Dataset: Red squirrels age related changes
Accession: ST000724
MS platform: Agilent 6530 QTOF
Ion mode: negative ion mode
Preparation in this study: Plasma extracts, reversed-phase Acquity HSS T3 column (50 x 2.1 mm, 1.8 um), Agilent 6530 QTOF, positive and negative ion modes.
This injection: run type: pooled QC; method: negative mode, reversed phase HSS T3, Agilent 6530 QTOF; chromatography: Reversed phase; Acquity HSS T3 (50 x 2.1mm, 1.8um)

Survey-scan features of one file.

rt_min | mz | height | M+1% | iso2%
18.17 | 309.174 | 1.4e3 | - | -
18.18 | 496.273 | 2.8e3 | 51 | -
18.18 | 344.154 | 1.8e3 | - | -
18.22 | 233.121 | 2.5e3 | - | -
18.22 | 201.149 | 1.5e3 | - | -
18.23 | 495.260 | 1.3e3 | - | -
18.25 | 331.192 | 3.6e3 | 24 | -
18.25 | 164.926 | 2.4e3 | - | -
18.25 | 194.079 | 1.3e3 | - | -
18.27 | 285.126 | 3.2e3 | - | -
18.27 | 491.231 | 1.4e3 | 40 | -
18.27 | 397.187 | 1.4e3 | - | -
18.27 | 493.243 | 1.3e3 | 40 | -
18.29 | 213.149 | 7.3e3 | 16 | -
18.29 | 339.102 | 4.8e3 | 24 | -
18.30 | 242.946 | 1.8e3 | - | -
18.30 | 419.229 | 1.5e3 | 28 | -
18.31 | 333.207 | 2.5e3 | 21 | -
18.33 | 498.289 | 6.4e3 | 32 | 16
18.33 | 205.840 | 4.7e3 | - | -
18.34 | 221.946 | 2.7e3 | - | -
18.34 | 637.360 | 2.1e3 | 41 | -
18.34 | 511.257 | 1.5e3 | - | -
18.34 | 335.220 | 1.4e3 | - | -
18.36 | 541.338 | 3.4e3 | 33 | -
18.36 | 344.656 | 1.6e3 | - | -
18.37 | 651.339 | 1.8e3 | - | -
18.37 | 531.309 | 1.2e3 | 46 | 48
18.39 | 671.292 | 4.8e3 | 43 | -
18.39 | 325.201 | 2.7e3 | - | -
18.41 | 509.274 | 1.5e3 | 36 | -
18.43 | 285.206 | 2.3e3 | - | -
18.43 | 145.929 | 1.5e3 | - | -
18.43 | 650.140 | 1.6e3 | 40 | 40
18.44 | 134.864 | 1.5e3 | - | -
18.44 | 413.217 | 1.4e3 | - | -
18.44 | 682.150 | 1.2e3 | 59 | -
18.48 | 477.250 | 5.5e3 | 30 | -
18.48 | 279.865 | 1.7e3 | - | -
18.49 | 233.861 | 1.9e3 | - | -
18.49 | 345.189 | 1.8e3 | 29 | -
18.49 | 242.950 | 1.4e3 | - | -
18.52 | 690.316 | 5.6e3 | 41 | -
18.52 | 361.189 | 2.2e3 | 22 | -
18.52 | 627.373 | 2.1e3 | - | -
18.53 | 650.260 | 3.5e3 | - | -
18.53 | 491.227 | 3.3e3 | 29 | -
18.53 | 584.275 | 2.6e3 | 31 | -
18.53 | 317.966 | 1.7e3 | - | -
18.53 | 285.124 | 1.3e3 | - | -
18.54 | 561.233 | 5.3e3 | 35 | -
18.54 | 640.229 | 1.9e3 | - | -
18.55 | 319.961 | 1.4e3 | - | -
18.56 | 300.200 | 3.0e3 | - | -
18.56 | 644.242 | 2.8e3 | - | -
18.56 | 402.286 | 2.7e3 | 30 | -
18.56 | 333.206 | 2.7e3 | 29 | -
18.57 | 162.839 | 4.5e3 | - | -
18.57 | 197.807 | 1.3e3 | - | -
18.58 | 972.477 | 6.0e3 | 52 | 26
18.58 | 535.129 | 2.8e3 | 42 | -
18.58 | 950.494 | 2.0e3 | 50 | 27
18.58 | 164.836 | 1.6e3 | - | -
18.58 | 614.212 | 1.3e3 | - | -
18.58 | 572.242 | 6.6e3 | 30 | 39
18.58 | 493.163 | 3.8e3 | 25 | 38
18.58 | 459.203 | 3.2e3 | 28 | -
18.58 | 893.395 | 1.8e3 | 58 | 23
18.58 | 170.870 | 1.5e3 | - | -
18.58 | 413.217 | 1.4e3 | - | -
18.58 | 565.160 | 1.4e3 | - | -
18.59 | 160.842 | 5.0e3 | - | -
18.59 | 229.180 | 1.7e3 | - | -
18.59 | 449.175 | 1.5e3 | 39 | -
18.60 | 255.822 | 3.1e3 | - | -
18.60 | 267.114 | 2.6e3 | - | -
18.60 | 571.177 | 2.0e3 | - | -
18.60 | 645.240 | 1.7e3 | - | -
18.60 | 651.263 | 1.4e3 | - | -
18.61 | 409.187 | 3.0e3 | 26 | -
18.61 | 201.889 | 2.0e3 | - | -
18.62 | 219.847 | 2.2e3 | - | -
18.62 | 187.874 | 1.4e3 | - | -
18.63 | 257.819 | 3.4e3 | - | -
18.63 | 283.110 | 1.5e3 | - | -
18.63 | 189.870 | 1.4e3 | - | -
18.63 | 215.869 | 2.4e3 | - | -
18.63 | 217.865 | 1.8e3 | - | -
18.64 | 637.358 | 1.8e3 | 44 | 20
18.64 | 267.849 | 1.3e3 | - | -
18.64 | 173.926 | 1.3e3 | - | -
18.65 | 221.843 | 1.4e3 | - | -
18.65 | 235.858 | 1.3e3 | - | -
18.66 | 651.335 | 3.2e3 | 40 | -
18.66 | 279.867 | 2.1e3 | - | -
18.66 | 269.838 | 2.0e3 | - | -
18.66 | 125.874 | 1.3e3 | - | -
18.68 | 233.861 | 1.9e3 | - | -
18.68 | 265.852 | 1.9e3 | - | -
18.70 | 313.237 | 1.3e3 | - | -
18.73 | 134.892 | 2.4e3 | - | -
18.73 | 235.858 | 1.4e3 | - | -
18.73 | 493.245 | 1.4e3 | 50 | -
18.73 | 207.836 | 4.6e3 | - | -
18.74 | 419.228 | 1.7e3 | 24 | -
18.75 | 541.338 | 2.9e3 | 43 | 13
18.75 | 345.191 | 2.6e3 | 21 | -
18.75 | 265.855 | 1.4e3 | - | -
18.75 | 327.219 | 1.3e3 | - | -
18.76 | 334.195 | 2.9e3 | - | -
18.77 | 321.077 | 4.9e3 | 26 | -
18.77 | 401.181 | 1.2e3 | - | -
18.78 | 468.275 | 1.7e3 | - | -
18.79 | 695.292 | 1.5e3 | 44 | -
18.80 | 209.834 | 1.6e3 | - | -
18.81 | 513.274 | 1.9e3 | - | -
18.81 | 265.851 | 1.3e3 | - | -
18.82 | 497.275 | 5.4e3 | 46 | -
18.84 | 134.864 | 1.6e3 | - | -
18.85 | 327.218 | 2.9e3 | 20 | -
18.86 | 411.204 | 2.4e3 | - | -
18.86 | 475.286 | 2.3e3 | 24 | -
18.86 | 351.217 | 1.4e3 | 27 | -
18.86 | 343.249 | 1.2e3 | - | -
18.87 | 333.204 | 2.4e3 | - | -
18.87 | 125.873 | 1.5e3 | - | -
18.88 | 271.835 | 1.8e3 | - | -
18.90 | 627.374 | 3.8e3 | 42 | 12
18.94 | 635.343 | 1.3e3 | - | -
18.95 | 213.150 | 2.0e3 | - | -
18.95 | 257.175 | 1.3e3 | - | -
18.98 | 331.248 | 3.1e3 | 23 | -
18.98 | 255.160 | 6.2e3 | 18 | -
18.99 | 211.170 | 3.4e3 | 21 | -
18.99 | 646.341 | 1.2e3 | 33 | -
19.00 | 329.233 | 4.7e3 | 23 | -
19.02 | 475.286 | 1.9e3 | 33 | -
19.02 | 146.937 | 1.3e3 | - | -
19.03 | 266.102 | 2.3e3 | - | -
19.03 | 311.221 | 1.2e3 | - | -
19.06 | 515.236 | 3.0e3 | 35 | -
19.06 | 351.251 | 2.2e3 | 27 | -
19.06 | 639.373 | 1.9e3 | 50 | -
19.08 | 531.310 | 4.8e3 | 37 | 35
19.08 | 241.180 | 1.5e3 | - | -
19.09 | 413.218 | 8.4e3 | 24 | -
19.13 | 399.201 | 3.0e3 | 28 | -
19.14 | 477.250 | 1.3e3 | - | -
19.16 | 509.274 | 1.8e3 | 36 | -
19.16 | 433.243 | 1.4e3 | 35 | -
19.18 | 146.938 | 1.4e3 | - | -
19.19 | 395.208 | 4.4e3 | 22 | 10
19.20 | 610.266 | 2.3e3 | 41 | -
19.20 | 387.286 | 2.0e3 | 35 | -
19.20 | 452.300 | 1.4e3 | - | -
19.20 | 217.866 | 1.2e3 | - | -
19.21 | 335.221 | 1.5e3 | 33 | -
19.23 | 279.867 | 1.6e3 | - | -
19.23 | 289.121 | 1.3e3 | - | -
19.25 | 657.313 | 2.9e3 | 42 | 14
19.25 | 493.245 | 2.7e3 | 24 | -
19.27 | 329.233 | 7.3e3 | 23 | -
19.28 | 435.204 | 2.5e3 | 28 | -
19.28 | 242.946 | 2.0e3 | - | -
19.28 | 248.961 | 1.7e3 | - | -
19.28 | 439.195 | 1.5e3 | - | -
19.29 | 239.067 | 2.5e3 | 17 | -
19.29 | 333.207 | 1.4e3 | - | -
19.32 | 315.198 | 1.5e3 | - | -
19.33 | 527.287 | 1.6e3 | 32 | -
19.35 | 257.175 | 4.9e3 | 20 | -
19.35 | 335.221 | 1.4e3 | 32 | -
19.37 | 471.243 | 3.4e3 | 37 | -
19.39 | 484.288 | 2.9e3 | 28 | -
19.39 | 541.166 | 1.4e3 | 48 | 74
19.40 | 452.278 | 2.4e3 | 33 | 42
19.41 | 537.144 | 2.8e3 | - | -
19.41 | 854.528 | 1.6e3 | 55 | -
19.42 | 573.193 | 2.6e3 | 45 | -
19.42 | 897.425 | 1.7e3 | 49 | -
19.42 | 567.175 | 1.5e3 | - | -
19.42 | 438.403 | 1.4e3 | - | -
19.43 | 875.444 | 6.3e3 | 52 | -
19.43 | 399.202 | 4.5e3 | 23 | 12
19.43 | 495.178 | 4.2e3 | 27 | 39
19.43 | 241.181 | 1.5e3 | - | -
19.44 | 563.164 | 1.3e3 | - | -
19.45 | 315.197 | 4.5e3 | 24 | -
19.45 | 551.321 | 3.1e3 | 35 | -
19.46 | 383.185 | 1.4e3 | - | -
19.46 | 541.293 | 1.3e3 | - | -
19.47 | 409.165 | 1.6e3 | 28 | -
19.49 | 333.207 | 4.8e3 | 18 | -
19.49 | 242.951 | 1.5e3 | - | -
19.49 | 496.273 | 1.4e3 | - | -
19.50 | 628.313 | 1.4e3 | 37 | -
19.51 | 375.202 | 5.4e3 | 21 | -
19.53 | 630.326 | 2.0e3 | 44 | -
19.53 | 265.853 | 1.4e3 | - | -
19.53 | 255.823 | 1.9e3 | - | -
